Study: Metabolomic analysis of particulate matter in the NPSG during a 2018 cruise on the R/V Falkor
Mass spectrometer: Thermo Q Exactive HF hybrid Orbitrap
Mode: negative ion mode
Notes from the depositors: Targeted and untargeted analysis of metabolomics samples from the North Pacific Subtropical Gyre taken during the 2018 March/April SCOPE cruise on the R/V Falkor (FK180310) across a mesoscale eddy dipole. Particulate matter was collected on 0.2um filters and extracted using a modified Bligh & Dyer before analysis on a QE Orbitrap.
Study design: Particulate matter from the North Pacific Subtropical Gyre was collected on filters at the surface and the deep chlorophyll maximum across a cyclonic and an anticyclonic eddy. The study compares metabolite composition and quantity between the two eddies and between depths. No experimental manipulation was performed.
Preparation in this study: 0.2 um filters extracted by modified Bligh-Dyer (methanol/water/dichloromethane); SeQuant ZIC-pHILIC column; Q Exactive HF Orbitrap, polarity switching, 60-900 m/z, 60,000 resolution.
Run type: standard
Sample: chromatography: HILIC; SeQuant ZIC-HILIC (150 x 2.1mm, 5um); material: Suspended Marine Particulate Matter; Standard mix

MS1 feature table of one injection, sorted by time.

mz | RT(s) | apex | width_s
82.029 | 754 | 3.6e5 | 19
82.040 | 754 | 2.8e5 | 5
173.008 | 754 | 1.5e5 | 69
78.958 | 754 | 1.4e5 | 13
249.970 | 754 | 1.3e5 | 23
117.091 | 754 | 1.1e5 | 13
137.035 | 754 | 1.1e5 | 5
81.045 | 755 | 3.8e5 | 7
60.967 | 755 | 2.9e5 | 10
66.009 | 755 | 2.8e5 | 5
65.997 | 755 | 2.3e5 | 18
108.019 | 755 | 1.9e5 | 11
144.056 | 755 | 1.4e5 | 5
90.009 | 755 | 1.2e5 | 5
255.923 | 755 | 1.2e5 | 10
215.093 | 755 | 1.1e5 | 7
96.055 | 755 | 1.1e5 | 5
171.138 | 755 | 9.2e4 | 7
97.040 | 755 | 9.1e4 | 5
60.974 | 756 | 1.7e5 | 18
160.051 | 758 | 9.5e4 | 7
60.978 | 759 | 1.2e5 | 18
99.008 | 760 | 8.0e4 | 7
259.119 | 760 | 7.8e4 | 8
61.036 | 761 | 1.8e5 | 15
114.935 | 762 | 3.6e5 | 19
208.949 | 763 | 1.5e5 | 27
61.009 | 763 | 1.4e5 | 8
89.023 | 763 | 8.8e4 | 6
99.019 | 764 | 1.3e5 | 18
134.987 | 764 | 1.2e5 | 23
123.019 | 764 | 1.1e5 | 8
201.077 | 765 | 1.3e5 | 15
191.093 | 765 | 1.2e5 | 6
161.081 | 765 | 9.0e4 | 16
105.045 | 766 | 4.6e5 | 5
130.040 | 766 | 4.5e5 | 5
121.051 | 766 | 4.4e5 | 6
131.035 | 766 | 4.0e5 | 5
118.040 | 766 | 3.9e5 | 9
157.051 | 766 | 3.8e5 | 8
122.035 | 766 | 3.8e5 | 9
90.009 | 766 | 3.2e5 | 7
171.067 | 766 | 3.1e5 | 10
186.078 | 766 | 2.1e5 | 9
144.056 | 766 | 2.0e5 | 6
189.077 | 766 | 1.9e5 | 6
116.024 | 766 | 1.4e5 | 6
96.055 | 766 | 1.1e5 | 11
216.089 | 766 | 1.1e5 | 8
89.013 | 766 | 1.1e5 | 5
183.067 | 766 | 9.7e4 | 5
92.024 | 767 | 5.2e5 | 10
148.051 | 767 | 5.0e5 | 6
163.062 | 767 | 4.0e5 | 6
134.035 | 767 | 3.5e5 | 6
162.067 | 767 | 3.5e5 | 5
110.035 | 767 | 3.3e5 | 8
175.062 | 767 | 3.0e5 | 6
95.024 | 767 | 2.9e5 | 5
133.051 | 767 | 2.8e5 | 5
66.009 | 767 | 2.4e5 | 8
198.078 | 767 | 2.1e5 | 5
177.077 | 767 | 2.1e5 | 5
291.109 | 767 | 1.9e5 | 11
97.039 | 767 | 1.8e5 | 12
125.035 | 767 | 1.7e5 | 6
137.035 | 767 | 1.5e5 | 9
161.046 | 767 | 1.5e5 | 11
190.073 | 767 | 1.5e5 | 10
187.062 | 767 | 1.4e5 | 9
173.082 | 767 | 1.4e5 | 11
146.071 | 767 | 1.4e5 | 6
203.093 | 767 | 1.3e5 | 32
185.082 | 767 | 1.2e5 | 5
152.046 | 767 | 1.2e5 | 5
120.019 | 767 | 1.2e5 | 5
158.046 | 767 | 9.4e4 | 5
80.916 | 767 | 8.5e4 | 6
261.040 | 768 | 1.6e5 | 14
135.970 | 768 | 1.0e5 | 36
149.994 | 768 | 7.2e4 | 12
277.129 | 769 | 1.0e5 | 13
256.424 | 769 | 8.9e4 | 7
214.080 | 770 | 9.8e4 | 11
99.044 | 771 | 1.2e5 | 16
103.002 | 772 | 4.0e5 | 57
311.398 | 772 | 1.2e5 | 31
101.034 | 772 | 8.5e4 | 6
198.955 | 772 | 7.5e4 | 9
215.074 | 772 | 7.1e4 | 8
74.024 | 772 | 1.7e5 | 50
60.957 | 774 | 3.4e5 | 5
157.015 | 774 | 1.3e5 | 39
157.997 | 775 | 1.9e5 | 49
60.979 | 775 | 1.7e5 | 33
75.008 | 775 | 1.2e5 | 5
311.897 | 776 | 1.4e5 | 27
312.397 | 777 | 1.0e5 | 9
60.870 | 778 | 5.4e5 | 7
306.091 | 779 | 2.0e5 | 8
249.970 | 779 | 1.4e5 | 26
346.872 | 780 | 8.2e4 | 7
125.899 | 780 | 6.6e4 | 7
66.009 | 781 | 4.7e5 | 8
229.012 | 781 | 3.4e5 | 17
124.051 | 781 | 3.2e5 | 4
65.997 | 781 | 2.8e5 | 27
108.019 | 781 | 2.1e5 | 19
99.019 | 781 | 1.8e5 | 9
137.035 | 781 | 1.7e5 | 17
187.062 | 781 | 1.3e5 | 5
113.034 | 781 | 1.1e5 | 15
300.924 | 781 | 1.1e5 | 7
89.023 | 781 | 9.4e4 | 15
134.071 | 781 | 9.3e4 | 15
83.993 | 781 | 8.6e4 | 8
191.056 | 782 | 7.4e4 | 14
111.019 | 783 | 1.0e5 | 26
146.024 | 783 | 7.0e4 | 6
161.082 | 784 | 1.2e5 | 12
130.040 | 785 | 5.3e5 | 4
118.040 | 785 | 5.2e5 | 4
157.051 | 785 | 5.2e5 | 4
159.067 | 785 | 4.6e5 | 4
133.051 | 785 | 4.0e5 | 5
123.055 | 785 | 3.5e5 | 5
186.078 | 785 | 2.6e5 | 16
144.056 | 785 | 2.4e5 | 15
160.051 | 785 | 2.3e5 | 19
119.024 | 785 | 2.2e5 | 13
173.082 | 785 | 1.9e5 | 7
198.078 | 785 | 1.9e5 | 18
146.035 | 785 | 1.6e5 | 12
116.024 | 785 | 1.5e5 | 30
177.077 | 785 | 1.5e5 | 16
100.039 | 785 | 1.1e5 | 13
105.045 | 786 | 4.8e5 | 8
148.051 | 786 | 4.7e5 | 9
134.035 | 786 | 4.6e5 | 5
92.024 | 786 | 4.6e5 | 10
82.029 | 786 | 4.3e5 | 14
171.067 | 786 | 4.1e5 | 5
150.066 | 786 | 3.8e5 | 11
82.040 | 786 | 3.6e5 | 5
175.062 | 786 | 2.8e5 | 5
107.024 | 786 | 2.7e5 | 14
121.040 | 786 | 2.0e5 | 31
75.008 | 786 | 1.6e5 | 18
97.040 | 786 | 1.2e5 | 10
161.046 | 786 | 1.1e5 | 8
185.082 | 786 | 9.3e4 | 15
60.870 | 788 | 4.3e5 | 9
61.009 | 788 | 1.7e5 | 16
259.119 | 789 | 8.2e4 | 7
117.018 | 791 | 2.9e5 | 42
61.036 | 791 | 2.0e5 | 15
80.916 | 791 | 1.2e5 | 8
129.018 | 791 | 9.4e4 | 22
134.984 | 792 | 1.5e5 | 26
207.953 | 792 | 1.2e5 | 13
60.869 | 793 | 4.2e5 | 14
90.009 | 793 | 2.8e5 | 7
93.008 | 793 | 1.8e5 | 7
76.997 | 794 | 8.0e4 | 5
60.974 | 795 | 1.4e5 | 9
135.970 | 795 | 1.0e5 | 8
60.957 | 796 | 2.1e5 | 24
61.027 | 797 | 3.1e5 | 51
587.018 | 797 | 2.6e5 | 10
125.899 | 798 | 1.1e5 | 7
282.020 | 799 | 4.0e5 | 10
311.398 | 799 | 9.1e4 | 8
117.091 | 799 | 7.1e4 | 5
194.969 | 800 | 1.1e5 | 49
99.019 | 800 | 1.1e5 | 5
65.013 | 801 | 4.7e5 | 9
149.046 | 801 | 1.9e5 | 27
108.019 | 801 | 1.6e5 | 5
97.039 | 801 | 1.2e5 | 8
137.035 | 801 | 1.2e5 | 8
203.093 | 801 | 9.7e4 | 13
68.013 | 802 | 4.8e5 | 4
166.054 | 802 | 1.2e5 | 28
60.974 | 803 | 1.8e5 | 18
135.970 | 803 | 9.2e4 | 7
96.976 | 804 | 1.3e5 | 25
250.963 | 804 | 1.0e5 | 10
61.004 | 805 | 2.1e5 | 12
80.916 | 805 | 1.5e5 | 16
90.009 | 806 | 2.5e5 | 5
177.077 | 806 | 1.6e5 | 11
107.933 | 806 | 8.5e4 | 4
61.005 | 807 | 1.4e5 | 12
256.947 | 807 | 1.0e5 | 12
60.870 | 808 | 5.3e5 | 7
61.017 | 810 | 1.4e5 | 5
311.398 | 810 | 1.3e5 | 11
89.023 | 810 | 1.2e5 | 15
114.925 | 810 | 1.1e5 | 14
226.927 | 810 | 3.2e5 | 10
134.986 | 810 | 8.7e4 | 16
134.035 | 811 | 4.8e5 | 6
122.035 | 811 | 4.5e5 | 5
93.008 | 811 | 2.6e5 | 6
164.046 | 811 | 1.3e5 | 14
84.008 | 811 | 1.2e5 | 19
165.077 | 811 | 1.1e5 | 9
194.969 | 811 | 9.6e4 | 11
228.924 | 812 | 1.6e5 | 9
71.013 | 812 | 1.4e5 | 13
190.940 | 812 | 1.3e5 | 9
60.975 | 813 | 1.5e5 | 4
61.009 | 813 | 1.4e5 | 24
227.328 | 814 | 1.2e5 | 9
127.039 | 814 | 9.1e4 | 29
256.947 | 816 | 9.5e4 | 10
166.054 | 817 | 1.1e5 | 60
61.036 | 818 | 2.0e5 | 13
172.062 | 818 | 1.7e5 | 26
160.051 | 818 | 1.5e5 | 9
99.019 | 818 | 1.3e5 | 52
161.082 | 818 | 9.6e4 | 5
131.035 | 819 | 5.5e5 | 12
65.013 | 819 | 5.3e5 | 6
122.035 | 819 | 5.3e5 | 5
130.040 | 819 | 5.3e5 | 5
82.029 | 819 | 5.3e5 | 5
118.040 | 819 | 5.1e5 | 5
148.051 | 819 | 5.0e5 | 5
163.062 | 819 | 4.7e5 | 18
171.067 | 819 | 4.4e5 | 11
134.035 | 819 | 4.1e5 | 5
107.024 | 819 | 3.9e5 | 5
150.066 | 819 | 3.8e5 | 7
157.051 | 819 | 3.7e5 | 10
133.051 | 819 | 3.7e5 | 5
159.067 | 819 | 3.4e5 | 19
175.062 | 819 | 3.4e5 | 5
110.035 | 819 | 3.3e5 | 9
123.055 | 819 | 3.3e5 | 5
66.009 | 819 | 3.3e5 | 17
162.066 | 819 | 3.1e5 | 12
95.024 | 819 | 3.1e5 | 5
138.066 | 819 | 3.0e5 | 5
147.067 | 819 | 2.7e5 | 6
90.009 | 819 | 2.5e5 | 11
121.040 | 819 | 2.5e5 | 4
187.062 | 819 | 2.4e5 | 6
146.035 | 819 | 2.4e5 | 7
189.078 | 819 | 2.3e5 | 12
108.019 | 819 | 2.3e5 | 19
116.024 | 819 | 2.2e5 | 10
108.056 | 819 | 1.9e5 | 3
173.082 | 819 | 1.9e5 | 15
210.078 | 819 | 1.8e5 | 13
74.024 | 819 | 1.8e5 | 52
190.073 | 819 | 1.8e5 | 22
133.040 | 819 | 1.6e5 | 11
166.061 | 819 | 1.6e5 | 5
161.046 | 819 | 1.5e5 | 5
96.056 | 819 | 1.5e5 | 17
205.072 | 819 | 1.4e5 | 52
89.013 | 819 | 1.3e5 | 13
203.093 | 819 | 1.2e5 | 8
114.018 | 819 | 1.1e5 | 9
184.062 | 819 | 9.4e4 | 13
99.044 | 819 | 7.3e4 | 9
61.017 | 819 | 5.3e5 | 8
61.027 | 819 | 2.9e5 | 33
111.019 | 819 | 1.4e5 | 25
198.956 | 819 | 8.8e4 | 11
101.034 | 820 | 1.2e5 | 11
171.138 | 820 | 6.8e4 | 9
311.897 | 821 | 1.4e5 | 32
83.993 | 821 | 1.3e5 | 23
102.027 | 822 | 1.2e5 | 12
249.970 | 823 | 1.4e5 | 42
312.896 | 823 | 1.3e5 | 9
149.046 | 824 | 1.7e5 | 22
135.970 | 824 | 1.0e5 | 23
185.082 | 824 | 7.7e4 | 7
186.078 | 825 | 2.3e5 | 12
119.024 | 825 | 2.0e5 | 11
194.969 | 825 | 9.3e4 | 16
108.038 | 825 | 6.9e4 | 4
60.870 | 826 | 5.2e5 | 19
227.334 | 826 | 1.5e5 | 23
96.976 | 826 | 1.2e5 | 19
207.953 | 826 | 9.7e4 | 22
61.005 | 827 | 1.4e5 | 19
128.034 | 828 | 6.5e4 | 5
134.071 | 828 | 1.2e5 | 17
114.019 | 828 | 1.2e5 | 14
157.015 | 828 | 1.1e5 | 9
61.010 | 829 | 1.3e5 | 7
149.008 | 830 | 1.4e5 | 16
96.969 | 830 | 1.0e5 | 14
61.017 | 831 | 5.1e5 | 14
65.997 | 831 | 3.4e5 | 17
111.055 | 831 | 2.4e5 | 7
125.035 | 831 | 2.3e5 | 7
97.040 | 831 | 2.2e5 | 19
75.008 | 831 | 1.8e5 | 57
742.069 | 831 | 1.3e5 | 24
140.045 | 831 | 1.3e5 | 6
312.897 | 831 | 9.1e4 | 6
196.062 | 831 | 8.4e4 | 8
99.044 | 831 | 7.2e4 | 6
161.046 | 832 | 1.6e5 | 16
107.037 | 832 | 1.1e5 | 5
90.009 | 834 | 2.7e5 | 7
144.056 | 834 | 2.1e5 | 7
146.071 | 834 | 1.9e5 | 24
202.073 | 834 | 1.9e5 | 14
201.077 | 834 | 1.2e5 | 11
158.007 | 834 | 1.0e5 | 10
135.055 | 834 | 8.8e4 | 11
213.149 | 834 | 7.6e4 | 10
198.955 | 835 | 9.9e4 | 12
60.957 | 836 | 2.7e5 | 47
103.998 | 837 | 3.1e5 | 90
127.039 | 838 | 1.1e5 | 7
84.008 | 838 | 1.1e5 | 19
194.930 | 838 | 1.1e5 | 11
101.034 | 838 | 7.0e4 | 7
94.963 | 839 | 8.4e4 | 5
61.036 | 841 | 2.3e5 | 99
183.067 | 841 | 8.2e4 | 8
82.029 | 842 | 4.7e5 | 6
66.009 | 842 | 3.6e5 | 7
65.997 | 842 | 3.5e5 | 5
134.985 | 842 | 1.3e5 | 13
227.331 | 843 | 1.6e5 | 14
99.044 | 843 | 1.1e5 | 16
60.870 | 844 | 4.7e5 | 16
178.950 | 844 | 1.5e5 | 10
119.024 | 844 | 1.1e5 | 18
185.082 | 844 | 9.8e4 | 4
79.956 | 845 | 1.9e5 | 12
137.940 | 845 | 1.7e5 | 45
61.006 | 845 | 1.6e5 | 8
256.946 | 845 | 8.7e4 | 6
61.027 | 847 | 2.8e5 | 15
60.957 | 847 | 1.6e5 | 12
147.029 | 847 | 8.8e4 | 6
136.939 | 848 | 5.3e5 | 30
116.024 | 848 | 1.2e5 | 17
148.051 | 849 | 5.4e5 | 5
65.013 | 849 | 4.9e5 | 5
92.024 | 849 | 4.8e5 | 11
134.035 | 849 | 4.5e5 | 8
82.029 | 849 | 4.5e5 | 10
136.051 | 849 | 4.4e5 | 10
130.040 | 849 | 3.6e5 | 8
122.035 | 849 | 3.5e5 | 11
82.040 | 849 | 3.2e5 | 5
98.024 | 849 | 2.8e5 | 15
108.019 | 849 | 2.7e5 | 8
124.051 | 849 | 2.3e5 | 6
177.077 | 849 | 2.1e5 | 17
190.073 | 849 | 1.7e5 | 10
194.930 | 849 | 1.5e5 | 24
137.035 | 849 | 1.5e5 | 29
146.035 | 849 | 1.3e5 | 10
100.039 | 849 | 1.3e5 | 61
166.061 | 849 | 1.2e5 | 10
135.970 | 849 | 1.0e5 | 7
163.062 | 850 | 4.4e5 | 10
81.045 | 850 | 4.2e5 | 20
355.025 | 850 | 3.6e5 | 13
159.067 | 850 | 3.4e5 | 12
147.067 | 850 | 2.9e5 | 5
149.046 | 850 | 2.4e5 | 4
121.040 | 850 | 2.3e5 | 15
111.055 | 850 | 2.3e5 | 11
114.019 | 850 | 2.0e5 | 9
146.071 | 850 | 1.9e5 | 26
202.073 | 850 | 1.9e5 | 6
184.062 | 850 | 1.7e5 | 8
93.008 | 850 | 1.6e5 | 33
96.056 | 850 | 1.6e5 | 17
173.082 | 850 | 1.4e5 | 21
111.019 | 850 | 1.3e5 | 15
134.071 | 850 | 1.2e5 | 15
96.008 | 850 | 9.4e4 | 7
375.015 | 851 | 1.5e5 | 8
277.130 | 851 | 8.5e4 | 11
143.070 | 851 | 7.4e4 | 11
138.937 | 852 | 1.2e5 | 10
101.034 | 852 | 1.1e5 | 7
158.007 | 852 | 1.1e5 | 9
164.046 | 852 | 9.5e4 | 8
140.965 | 853 | 4.0e5 | 109
227.327 | 853 | 1.4e5 | 5
80.916 | 853 | 8.9e4 | 9
65.997 | 854 | 3.1e5 | 18
165.077 | 854 | 9.1e4 | 6
85.028 | 855 | 1.1e5 | 22
259.119 | 855 | 8.8e4 | 11
